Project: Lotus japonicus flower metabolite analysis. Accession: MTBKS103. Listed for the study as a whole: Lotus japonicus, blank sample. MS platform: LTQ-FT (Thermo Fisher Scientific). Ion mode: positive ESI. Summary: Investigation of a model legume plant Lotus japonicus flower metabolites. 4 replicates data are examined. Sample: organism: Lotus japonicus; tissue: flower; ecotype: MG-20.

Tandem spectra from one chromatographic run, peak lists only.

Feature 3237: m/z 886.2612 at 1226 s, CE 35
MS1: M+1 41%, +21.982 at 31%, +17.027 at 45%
mz_values: [453.9874, 274.0373, 292.1720, 433.1357, 287.0617, 595.1575, 724.0803]
intensity_values: [10000, 4050, 2678, 2350, 1932, 1755, 363]

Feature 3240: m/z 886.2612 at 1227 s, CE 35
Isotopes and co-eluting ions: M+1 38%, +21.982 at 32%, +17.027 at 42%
mz_values: [454.0064, 273.8998, 433.1337, 292.0170, 287.2253, 595.1679, 722.1598, 724.0176, 564.0803]
intensity_values: [10000, 2793, 2437, 1981, 1658, 1260, 826, 589, 317]

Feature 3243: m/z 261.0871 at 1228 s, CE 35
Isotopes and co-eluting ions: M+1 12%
mz_values: [217.0664, 188.0722, 145.0461, 98.0522, 218.0237, 189.1145, 242.1636]
intensity_values: [10000, 5464, 2145, 1409, 734, 509, 374]

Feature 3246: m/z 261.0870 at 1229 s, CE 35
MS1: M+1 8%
mz_values: [217.0147, 188.0579, 145.0681, 97.9328, 218.0877, 189.0525, 242.1286, 200.1034]
intensity_values: [10000, 6021, 2269, 1451, 762, 576, 437, 344]

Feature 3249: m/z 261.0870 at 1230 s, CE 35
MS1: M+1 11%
mz_values: [217.0696, 188.0760, 145.0480, 98.0000, 218.1574, 189.1839, 242.0853, 244.1331, 200.2202]
intensity_values: [10000, 6055, 2208, 1449, 928, 533, 519, 386, 317]

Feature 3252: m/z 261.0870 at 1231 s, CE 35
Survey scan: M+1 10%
mz_values: [217.0275, 188.0515, 145.0342, 97.9478, 218.0151, 189.1320, 242.0586, 244.2867]
intensity_values: [10000, 5835, 2161, 1749, 1093, 513, 462, 363]

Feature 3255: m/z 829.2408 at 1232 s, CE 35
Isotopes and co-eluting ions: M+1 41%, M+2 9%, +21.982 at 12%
mz_values: [433.0457, 287.0554, 594.9039]
intensity_values: [10000, 9941, 373]

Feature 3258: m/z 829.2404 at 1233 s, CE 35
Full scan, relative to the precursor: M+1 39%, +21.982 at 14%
mz_values: [432.9747, 287.1194, 595.0507]
intensity_values: [10000, 9585, 313]

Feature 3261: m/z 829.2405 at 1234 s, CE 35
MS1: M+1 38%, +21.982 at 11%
mz_values: [433.0632, 287.0760, 594.9586]
intensity_values: [10000, 9541, 346]

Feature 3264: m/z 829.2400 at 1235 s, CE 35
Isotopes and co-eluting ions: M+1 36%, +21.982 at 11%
mz_values: [287.0790, 433.0610, 594.9068]
intensity_values: [10000, 9575, 508]

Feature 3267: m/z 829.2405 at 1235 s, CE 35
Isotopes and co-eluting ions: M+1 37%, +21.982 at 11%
mz_values: [287.1026, 433.0035, 595.0713]
intensity_values: [10000, 9668, 306]

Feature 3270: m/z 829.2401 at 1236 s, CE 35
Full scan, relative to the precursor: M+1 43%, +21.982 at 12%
mz_values: [287.0922, 433.1208, 595.0043]
intensity_values: [10000, 9893, 375]

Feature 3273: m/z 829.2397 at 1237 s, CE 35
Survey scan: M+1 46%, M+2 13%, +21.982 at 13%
mz_values: [433.0652, 287.0618, 595.0159]
intensity_values: [10000, 9858, 489]

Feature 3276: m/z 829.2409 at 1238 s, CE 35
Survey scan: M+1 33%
mz_values: [287.2419, 432.9908]
intensity_values: [10000, 9619]

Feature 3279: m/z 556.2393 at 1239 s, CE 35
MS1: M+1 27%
mz_values: [520.9654, 341.1926, 323.1995, 520.2611, 311.1426, 358.9248, 503.1769, 160.9499]
intensity_values: [10000, 5171, 2529, 2379, 1632, 1465, 687, 377]

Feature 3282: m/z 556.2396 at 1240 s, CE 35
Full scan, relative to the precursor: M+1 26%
mz_values: [520.8776, 341.1263, 323.1617, 358.9514, 311.2285, 503.1717, 161.1860]
intensity_values: [10000, 5352, 1998, 1411, 1263, 537, 370]

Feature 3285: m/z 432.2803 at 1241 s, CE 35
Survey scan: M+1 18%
mz_values: [415.2486, 416.3455, 287.1915]
intensity_values: [10000, 1615, 337]

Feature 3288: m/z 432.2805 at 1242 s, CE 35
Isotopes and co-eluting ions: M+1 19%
mz_values: [415.2473, 416.2629]
intensity_values: [10000, 1586]

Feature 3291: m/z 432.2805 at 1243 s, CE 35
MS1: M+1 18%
mz_values: [415.2058, 416.2025]
intensity_values: [10000, 1719]

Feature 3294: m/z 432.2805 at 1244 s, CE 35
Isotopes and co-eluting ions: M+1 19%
mz_values: [415.1867, 416.1694]
intensity_values: [10000, 1704]

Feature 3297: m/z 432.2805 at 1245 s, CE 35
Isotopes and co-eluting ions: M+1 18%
mz_values: [415.2181, 416.2644]
intensity_values: [10000, 2161]

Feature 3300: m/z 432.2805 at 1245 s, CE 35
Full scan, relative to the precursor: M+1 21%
mz_values: [415.2095, 416.2004]
intensity_values: [10000, 1713]

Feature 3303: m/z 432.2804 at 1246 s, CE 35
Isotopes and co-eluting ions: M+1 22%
mz_values: [415.2146, 416.2389]
intensity_values: [10000, 1752]

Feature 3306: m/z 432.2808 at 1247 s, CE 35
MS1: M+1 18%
mz_values: [415.2043, 416.1828, 287.1728]
intensity_values: [10000, 1917, 467]

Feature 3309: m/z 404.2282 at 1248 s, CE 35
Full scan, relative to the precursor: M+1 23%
mz_values: [224.9930, 207.1386, 189.1366, 368.8718, 123.0772]
intensity_values: [10000, 1906, 733, 561, 376]

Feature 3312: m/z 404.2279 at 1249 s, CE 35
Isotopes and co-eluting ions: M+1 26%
mz_values: [224.9984, 386.6526, 207.2141, 189.0945, 368.7303]
intensity_values: [10000, 2069, 1870, 725, 471]

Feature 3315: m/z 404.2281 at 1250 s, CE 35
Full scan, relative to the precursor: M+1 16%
mz_values: [224.9498, 386.6550, 207.1859, 189.1364, 123.1297, 385.6761, 368.3579, 369.0903]
intensity_values: [10000, 2400, 2131, 820, 510, 504, 401, 329]

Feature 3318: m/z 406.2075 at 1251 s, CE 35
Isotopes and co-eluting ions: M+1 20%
mz_values: [227.1814, 388.6994, 209.1328, 226.1867, 224.9316, 387.8197, 191.1440, 387.1604]
intensity_values: [10000, 1901, 1403, 1004, 409, 398, 397, 308]

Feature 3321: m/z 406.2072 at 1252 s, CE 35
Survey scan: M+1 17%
mz_values: [227.0609, 388.4703, 209.0756, 225.9847, 225.0347]
intensity_values: [10000, 2347, 1492, 734, 469]

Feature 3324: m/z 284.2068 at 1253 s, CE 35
mz_values: [239.1274, 240.1838]
intensity_values: [10000, 879]

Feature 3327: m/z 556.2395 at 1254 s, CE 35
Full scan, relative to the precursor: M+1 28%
mz_values: [520.7985, 341.0444, 323.2147, 359.0496, 311.2430, 358.3864, 503.0966, 161.1319, 535.0172]
intensity_values: [10000, 5063, 1986, 1638, 1296, 659, 466, 380, 327]

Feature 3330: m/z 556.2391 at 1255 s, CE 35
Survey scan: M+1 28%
mz_values: [520.8630, 341.0951, 323.2280, 359.0715, 311.1454, 520.0593, 503.2634, 535.1846, 161.1694, 358.3717]
intensity_values: [10000, 6255, 2180, 1888, 1410, 1220, 544, 340, 333, 329]

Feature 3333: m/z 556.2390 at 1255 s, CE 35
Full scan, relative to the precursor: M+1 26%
mz_values: [520.9109, 341.0099, 323.0997, 358.8183, 520.2343, 311.0430, 503.0555, 160.9885, 534.9999]
intensity_values: [10000, 6392, 2539, 2310, 1792, 1665, 428, 392, 302]

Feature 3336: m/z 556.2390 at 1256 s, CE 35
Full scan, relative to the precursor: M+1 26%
mz_values: [520.9241, 341.1256, 358.8601, 323.2211, 520.1976, 311.1485, 503.2064, 161.1818]
intensity_values: [10000, 6533, 2595, 2471, 2065, 1826, 621, 500]

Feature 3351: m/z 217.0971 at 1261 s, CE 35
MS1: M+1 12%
mz_values: [144.0228, 171.0223, 173.0996, 145.0068, 188.1703]
intensity_values: [10000, 1714, 1346, 1165, 343]

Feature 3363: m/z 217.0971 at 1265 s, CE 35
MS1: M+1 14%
mz_values: [144.0222, 171.1019, 173.1521, 145.0696]
intensity_values: [10000, 1924, 1288, 1075]

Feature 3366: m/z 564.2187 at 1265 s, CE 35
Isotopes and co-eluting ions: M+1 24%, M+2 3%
mz_values: [217.0327]
intensity_values: [10000]

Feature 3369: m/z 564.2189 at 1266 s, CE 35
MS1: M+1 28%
mz_values: [217.1161]
intensity_values: [10000]

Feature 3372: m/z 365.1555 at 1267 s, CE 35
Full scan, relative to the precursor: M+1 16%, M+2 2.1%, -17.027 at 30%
mz_values: [348.1303, 248.8231, 320.6973, 230.9207, 349.1516, 319.8503, 249.8675, 126.9470, 303.1108, 321.7634]
intensity_values: [10000, 7949, 6592, 3323, 946, 652, 475, 401, 391, 347]

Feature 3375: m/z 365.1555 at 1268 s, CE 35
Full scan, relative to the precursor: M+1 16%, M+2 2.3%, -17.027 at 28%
mz_values: [348.0720, 248.8579, 320.6769, 230.8570, 349.1140, 248.1064, 320.0664, 249.9346, 321.7564, 303.1127]
intensity_values: [10000, 6982, 5874, 3147, 1438, 1161, 723, 623, 540, 410]
